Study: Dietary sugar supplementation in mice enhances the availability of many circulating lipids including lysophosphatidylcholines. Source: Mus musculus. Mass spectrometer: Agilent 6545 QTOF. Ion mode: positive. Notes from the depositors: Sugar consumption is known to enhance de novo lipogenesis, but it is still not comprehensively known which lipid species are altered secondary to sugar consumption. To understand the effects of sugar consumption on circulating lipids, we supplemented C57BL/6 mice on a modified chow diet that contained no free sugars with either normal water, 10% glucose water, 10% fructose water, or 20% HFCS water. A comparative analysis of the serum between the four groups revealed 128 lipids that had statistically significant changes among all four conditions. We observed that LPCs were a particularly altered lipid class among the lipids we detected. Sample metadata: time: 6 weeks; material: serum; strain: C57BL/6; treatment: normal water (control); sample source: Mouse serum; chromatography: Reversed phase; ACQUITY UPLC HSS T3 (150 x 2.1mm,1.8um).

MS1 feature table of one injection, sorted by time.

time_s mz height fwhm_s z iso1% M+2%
1235 671.5 1.7e3 5 1 49 -
1236 473.4 4.5e2 3 - - -
1236 716.4 3.9e2 12 - - -
1236 678.6 7.0e2 4 - - -
1236 687.5 3.9e2 3 - - -
1237 666.6 6.1e2 4 - - -
1237 672.6 6.5e2 9 - - -
1238 369.4 5.0e2 21 - - -
1238 704.5 4.3e2 21 - - -
1239 614.6 4.5e2 5 - - -
1239 814.7 4.3e2 3 - - -
1239 794.7 3.2e2 4 - - -
1239 635.5 3.0e2 4 - - -
1240 619.5 1.7e3 6 1 41 -
1240 850.7 3.8e2 3 - - -
1240 813.7 1.2e3 6 - - -
1240 593.5 5.5e2 6 - - -
1240 658.6 4.4e2 5 - - -
1241 242.9 2.9e2 7 - - -
1242 802.6 9.8e2 6 1 59 -
1242 824.6 5.8e2 4 1 63 -
1242 752.6 4.1e2 18 - - -
1243 645.5 5.0e2 5 - - -
1244 663.5 2.9e2 5 - - -
1246 762.2 5.0e2 4 - - -
1248 761.2 1.0e3 5 - - -
1248 672.5 4.2e2 3 - - -
1248 686.6 5.6e2 6 - - -
1249 630.6 1.3e3 5 - - -
1249 749.8 9.6e2 5 1 62 -
1250 220.9 2.8e2 7 - - -
1250 728.6 4.8e2 9 - - -
1250 654.6 4.2e2 3 - - -
1250 687.6 3.5e2 5 - - -
1251 672.6 7.1e2 5 - - -
1251 631.6 6.8e2 5 - - -
1251 622.6 1.3e3 6 1 51 -
1251 676.6 4.2e2 5 - - -
1251 723.7 4.1e2 3 - - -
1251 936.6 2.9e2 4 - - -
1252 604.6 7.0e2 5 - - -
1252 709.7 7.8e2 6 1 66 -
1253 743.6 2.6e2 3 - - -
1253 484.4 3.7e2 26 - - -
1253 216.9 3.1e2 6 - - -
1254 716.4 3.3e2 14 - - -
1255 703.6 8.5e2 9 - - -
1255 607.6 4.8e2 5 - - -
1256 624.6 2.7e2 7 - - -
1256 629.5 1.5e3 6 - - -
1257 768.7 4.6e2 9 - - -
1257 704.6 4.5e2 7 - - -
1258 698.6 5.0e2 10 - - -
1258 624.6 4.8e2 11 - - -
1258 159.0 2.6e2 4 - - -
1259 581.5 3.5e2 3 - - -
1260 576.5 8.7e2 5 1 45 -
1260 597.5 4.5e2 4 - - -
1261 512.5 3.8e2 6 - - -
1261 670.6 3.5e2 4 - - -
1264 808.6 6.5e2 17 - - -
1264 722.5 5.7e2 15 - - -
1264 752.6 3.9e2 25 - - -
1265 672.5 4.2e2 14 1 70 -
1266 705.5 1.0e3 13 - - -
1267 650.6 5.0e2 6 - - -
1267 727.5 9.3e2 13 1 54 -
1267 672.6 7.0e2 3 1 42 -
1268 624.6 5.4e2 10 - - -
1269 646.6 3.8e2 6 - - -
1270 716.4 3.4e2 3 - - -
1270 284.3 4.4e2 5 - - -
1271 288.9 3.0e2 8 - - -
1272 744.5 5.3e2 14 - - -
1272 796.7 4.6e2 5 - - -
1273 727.6 1.7e3 8 1 53 -
1273 782.7 8.0e2 6 1 59 -
1273 484.4 4.3e2 25 - - -
1273 722.6 3.1e2 2 - - -
1273 820.6 4.8e2 15 - - -
1273 440.4 2.9e2 7 - - -
1274 749.5 1.4e3 6 - - -
1274 668.7 4.2e2 4 - - -
1275 744.6 1.0e3 5 1 47 -
1275 618.6 8.8e2 5 - - -
1275 690.6 4.4e2 6 - - -
1275 793.7 3.6e2 5 - - -
1275 892.5 3.7e2 46 - - -
1276 723.7 9.8e2 6 1 63 -
1276 766.6 4.2e2 10 - - -
1276 737.8 5.2e2 7 1 68 -
1277 731.6 6.7e2 6 - - -
1277 704.5 3.8e2 39 - - -
1277 820.6 6.1e2 2 - - -
1278 338.3 5.5e2 73 - - -
1278 767.7 1.1e3 7 - - -
1278 700.6 6.1e2 5 - - -
1278 288.9 3.8e2 4 - - -
1278 716.4 3.0e2 6 - - -
1279 705.6 1.5e3 10 1 50 -
1279 701.6 1.3e3 7 1 51 -
1279 369.4 1.1e3 7 1 32 -
1279 768.7 1.0e3 8 1 51 -
1279 780.7 9.5e2 6 1 46 -
1280 703.6 1.6e3 8 1 49 -
1280 820.6 6.7e2 3 1 60 -
1280 293.2 6.6e2 5 - - -
1280 311.2 3.2e2 3 - - -
1281 698.6 4.2e2 5 - - -
1281 719.5 3.4e2 5 - - -
1282 501.4 3.1e2 3 - - -
1282 748.5 3.8e2 15 - - -
1283 820.6 6.1e2 4 - - -
1283 700.6 5.1e2 3 - - -
1285 647.6 9.6e2 5 1 50 -
1285 283.3 8.2e2 37 - - -
1286 641.5 7.5e2 5 1 51 -
1287 529.5 6.7e2 6 - - -
1287 642.5 3.2e2 5 - - -
1289 968.7 4.2e2 4 - - -
1289 288.9 3.5e2 7 - - -
1289 967.7 3.4e2 5 - - -
1289 861.3 1.4e3 5 1 52 28
1289 716.4 3.5e2 14 - - -
1290 369.4 2.7e2 5 - - -
1290 605.5 6.5e2 11 - - -
1290 962.7 3.7e2 4 - - -
1290 440.4 2.6e2 5 - - -
1293 660.6 4.4e2 4 - - -
1293 638.6 3.5e2 4 - - -
1294 631.6 1.1e3 6 1 43 -
1294 671.5 4.0e2 3 - - -
1294 609.6 3.6e2 2 - - -
1294 220.9 3.3e2 12 - - -
1295 283.3 6.9e2 4 - - -
1295 484.4 3.5e2 11 - - -
1297 216.9 3.1e2 3 - - -
1297 284.3 2.6e2 4 - - -
1298 751.8 9.3e2 6 1 55 -
1298 1008.8 3.8e2 4 - - -
1299 632.6 1.2e3 6 1 44 -
1299 283.3 7.7e2 6 - - -
1299 959.7 6.4e2 5 1 64 -
1299 709.6 5.2e2 10 - - -
1299 688.6 3.5e2 4 - - -
1299 943.7 1.7e3 5 1 75 25
1299 938.7 1.4e3 7 1 68 -
1300 501.4 2.6e2 4 - - -
1300 748.5 3.4e2 37 - - -
1301 529.5 2.8e2 3 - - -
1301 722.5 2.6e2 7 - - -
1302 683.6 5.8e2 5 1 55 -
1303 1009.7 9.3e2 6 1 77 -
1303 862.7 4.0e2 5 - - -
1303 216.9 3.2e2 8 - - -
1303 786.7 4.0e2 4 - - -
1304 657.6 1.3e3 6 1 48 -
1304 1058.8 6.7e2 5 1 69 -
1304 484.4 3.9e2 16 - - -
1304 937.7 3.7e2 5 - - -
1304 932.7 2.5e2 3 - - -
1304 867.6 3.9e2 8 - - -
1305 635.6 4.7e2 6 - - -
1305 383.3 4.9e2 5 - - -
1305 220.9 3.3e2 14 - - -
1306 766.7 1.0e3 5 1 63 -
1307 701.5 7.2e2 6 - - -
1307 696.6 3.8e2 5 - - -
1307 780.7 5.1e2 4 - - -
1307 868.7 3.8e2 4 - - -
1308 283.3 7.1e2 28 - - -
1309 288.9 3.2e2 5 - - -
1311 985.7 1.1e3 10 1 74 -
1312 734.6 4.0e2 8 - - -
1312 440.4 2.7e2 4 - - -
1313 987.7 4.5e2 9 - - -
1313 735.6 1.1e3 9 1 58 -
1314 935.7 6.4e2 6 1 67 -
1314 674.6 3.7e2 4 - - -
1314 941.7 3.3e2 4 - - -
1314 783.6 8.9e2 7 1 49 -
1314 652.7 5.1e2 5 - - -
1314 998.8 3.5e2 8 - - -
1315 984.8 9.7e2 6 1 72 -
1315 958.8 3.2e2 6 - - -
1315 772.7 4.3e2 4 - - -
1316 1035.7 1.2e3 6 1 25 -
1316 893.7 8.9e2 6 - - -
1316 958.8 4.6e2 3 - - -
1316 515.4 3.5e2 12 - - -
1317 1084.8 1.0e3 5 1 73 -
1317 1036.7 9.0e2 5 1 54 -
1317 888.7 8.1e2 8 1 85 -
1317 1048.8 4.2e2 8 - - -
1317 216.9 4.1e2 10 - - -
1317 1098.9 3.6e2 4 - - -
1317 1041.8 3.4e2 3 1 91 -
1317 963.7 4.6e2 6 - - -
1317 716.4 3.8e2 26 - - -
1318 1034.8 9.4e2 10 1 69 -
